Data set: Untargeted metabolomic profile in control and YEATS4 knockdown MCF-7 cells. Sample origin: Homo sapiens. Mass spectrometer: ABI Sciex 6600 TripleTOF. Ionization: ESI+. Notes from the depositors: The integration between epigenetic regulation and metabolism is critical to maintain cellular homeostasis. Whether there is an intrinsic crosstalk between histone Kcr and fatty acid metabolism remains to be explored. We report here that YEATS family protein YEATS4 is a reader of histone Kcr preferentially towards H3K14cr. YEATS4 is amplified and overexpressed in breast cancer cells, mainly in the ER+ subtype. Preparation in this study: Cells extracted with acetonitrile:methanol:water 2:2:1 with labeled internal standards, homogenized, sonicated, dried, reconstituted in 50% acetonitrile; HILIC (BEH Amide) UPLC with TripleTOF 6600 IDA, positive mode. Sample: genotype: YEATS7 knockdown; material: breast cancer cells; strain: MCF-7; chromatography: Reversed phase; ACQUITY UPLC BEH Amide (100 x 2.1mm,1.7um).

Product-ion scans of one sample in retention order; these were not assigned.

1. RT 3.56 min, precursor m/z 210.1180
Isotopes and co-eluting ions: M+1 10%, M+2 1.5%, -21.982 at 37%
42.034,5 | 44.050,5 | 57.035,5 | 59.062,100 | 70.068,5 | 79.059,5 | 88.077,7 | 106.092,5 | 109.105,5 | 135.031,7

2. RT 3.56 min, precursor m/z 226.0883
45.034,40 | 79.057,40 | 83.000,60 | 101.953,40 | 102.970,100 | 107.049,40 | 120.060,40 | 125.027,40 | 180.086,40 | 208.073,40

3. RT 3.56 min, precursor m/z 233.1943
46.066,100 | 55.056,2 | 56.968,2 | 67.055,4 | 79.055,2 | 97.107,4 | 98.978,5 | 107.095,2 | 125.099,5 | 142.128,4

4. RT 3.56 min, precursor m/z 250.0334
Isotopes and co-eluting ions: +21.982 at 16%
73.987,17 | 98.983,50 | 101.062,17 | 114.069,17 | 117.089,17 | 125.093,17 | 132.037,17 | 135.033,33 | 152.062,100 | 190.009,50

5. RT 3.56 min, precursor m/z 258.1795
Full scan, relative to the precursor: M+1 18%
54.990,2 | 55.951,2 | 57.062,2 | 60.085,5 | 69.070,9 | 85.028,66 | 97.066,2 | 98.976,100 | 99.113,2 | 126.069,83

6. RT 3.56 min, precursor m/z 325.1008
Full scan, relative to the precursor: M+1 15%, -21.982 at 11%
59.059,2 | 85.034,2 | 98.979,7 | 126.071,2 | 154.937,2 | 166.215,2 | 174.046,100 | 193.055,2 | 198.981,18 | 242.991,14

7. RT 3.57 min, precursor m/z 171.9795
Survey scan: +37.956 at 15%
40.027,86 | 43.054,86 | 45.939,86 | 50.041,86 | 57.045,100 | 68.041,100 | 69.047,100 | 112.921,100 | 126.129,100 | 145.084,100

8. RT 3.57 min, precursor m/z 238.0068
44.052,25 | 46.065,50 | 59.051,100 | 86.099,25 | 87.042,25 | 108.074,25 | 120.055,25 | 121.088,75 | 152.066,50 | 196.923,50

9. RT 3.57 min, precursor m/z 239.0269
54.986,2 | 56.965,2 | 59.062,2 | 71.957,2 | 81.058,2 | 88.053,2 | 89.041,2 | 95.089,2 | 98.978,100 | 152.061,7

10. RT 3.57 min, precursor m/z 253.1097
44.034,33 | 57.070,67 | 75.059,33 | 84.078,33 | 96.083,67 | 98.976,100 | 100.993,33 | 108.045,33 | 111.948,33 | 128.086,33

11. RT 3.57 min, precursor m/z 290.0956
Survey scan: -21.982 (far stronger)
56.903,8 | 98.976,10 | 100.994,10 | 105.002,10 | 128.990,29 | 136.059,10 | 152.062,10 | 159.011,10 | 174.042,100 | 188.005,10

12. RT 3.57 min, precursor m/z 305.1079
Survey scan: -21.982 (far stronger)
46.064,100 | 59.061,100 | 69.069,100 | 135.032,100 | 152.068,100 | 154.078,100 | 155.056,100 | 174.040,100 | 196.814,100 | 202.960,100

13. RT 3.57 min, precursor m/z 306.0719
59.056,100 | 86.069,100 | 95.049,100 | 102.058,100 | 153.066,100 | 189.991,100 | 192.918,100 | 199.094,100 | 247.032,100 | 289.070,100

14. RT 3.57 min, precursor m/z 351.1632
109.107,33 | 122.078,67 | 152.062,100 | 229.764,29 | 229.941,29 | 230.088,33 | 265.976,33 | 332.809,33 | 333.181,67 | 339.353,33

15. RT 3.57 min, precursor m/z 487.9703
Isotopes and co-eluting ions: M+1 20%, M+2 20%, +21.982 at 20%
53.037,50 | 129.085,50 | 131.980,50 | 220.116,50 | 230.086,50 | 294.114,50 | 312.913,50 | 314.930,50 | 381.153,100 | 384.955,100

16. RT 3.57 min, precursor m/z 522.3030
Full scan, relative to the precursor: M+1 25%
89.063,9 | 104.110,18 | 147.121,9 | 178.958,9 | 184.064,9 | 265.809,9 | 337.280,100 | 384.464,9 | 411.236,9 | 413.691,9

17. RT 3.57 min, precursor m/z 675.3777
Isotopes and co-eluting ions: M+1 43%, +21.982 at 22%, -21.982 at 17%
140.923,25 | 184.087,25 | 232.212,25 | 314.299,25 | 337.280,75 | 348.207,25 | 372.378,25 | 415.330,100 | 432.129,25 | 545.005,25

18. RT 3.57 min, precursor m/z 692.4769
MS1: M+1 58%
63.017,17 | 102.007,17 | 184.080,69 | 415.336,100 | 416.049,17 | 418.352,17 | 440.504,35 | 482.112,17 | 572.980,35 | 692.474,86

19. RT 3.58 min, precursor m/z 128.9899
41.040,6 | 56.054,21 | 56.971,14 | 68.051,7 | 81.053,7 | 82.057,58 | 83.063,21 | 84.083,100 | 95.060,14 | 111.093,7

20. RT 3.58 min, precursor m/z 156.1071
56.966,60 | 70.066,40 | 72.938,40 | 81.047,60 | 82.058,60 | 83.064,100 | 93.053,60 | 95.062,40 | 96.083,80 | 110.076,100

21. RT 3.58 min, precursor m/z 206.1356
78.034,16 | 80.034,16 | 82.998,100 | 87.920,16 | 105.045,31 | 111.009,62 | 115.062,31 | 124.026,46 | 142.070,31 | 150.069,62

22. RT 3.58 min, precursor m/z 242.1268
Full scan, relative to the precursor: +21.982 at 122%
82.073,11 | 82.996,11 | 98.976,100 | 99.984,16 | 101.953,11 | 107.079,5 | 110.069,65 | 111.091,5 | 114.095,11 | 124.028,5

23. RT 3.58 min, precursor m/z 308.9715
40.961,40 | 42.037,20 | 59.064,100 | 98.974,40 | 100.989,20 | 122.076,40 | 136.067,60 | 170.071,40 | 173.013,40 | 194.926,40

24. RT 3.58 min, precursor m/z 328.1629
59.062,8 | 60.059,13 | 70.067,8 | 135.035,5 | 152.061,57 | 154.934,5 | 160.078,100 | 198.959,10 | 214.963,20 | 286.978,8

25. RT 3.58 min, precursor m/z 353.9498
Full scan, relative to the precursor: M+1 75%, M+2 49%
42.035,25 | 43.930,50 | 48.969,25 | 59.063,75 | 87.044,50 | 160.084,75 | 266.093,50 | 275.121,50 | 285.910,100 | 341.921,50

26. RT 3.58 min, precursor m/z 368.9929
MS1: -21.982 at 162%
59.070,9 | 60.072,9 | 74.097,9 | 145.084,18 | 198.969,27 | 214.959,100 | 226.965,45 | 236.948,27 | 286.980,67 | 308.970,18

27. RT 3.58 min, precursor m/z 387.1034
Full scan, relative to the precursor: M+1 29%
81.071,50 | 93.076,25 | 119.092,50 | 136.062,75 | 137.067,25 | 146.056,25 | 167.115,25 | 185.132,25 | 195.979,25 | 278.959,100

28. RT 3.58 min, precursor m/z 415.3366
119.089,50 | 145.158,50 | 194.111,50 | 207.196,50 | 237.279,50 | 256.980,100 | 317.006,100 | 324.990,50 | 327.305,50 | 341.939,50

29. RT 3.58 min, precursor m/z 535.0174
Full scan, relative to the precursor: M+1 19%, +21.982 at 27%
198.074,8 | 341.210,7 | 342.938,16 | 343.042,7 | 384.963,49 | 402.962,8 | 444.978,23 | 462.994,8 | 474.998,100 | 493.010,16

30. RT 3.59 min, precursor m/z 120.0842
43.019,20 | 56.057,20 | 58.068,40 | 59.076,20 | 60.066,20 | 65.037,20 | 68.906,20 | 77.041,20 | 91.054,20 | 102.096,100
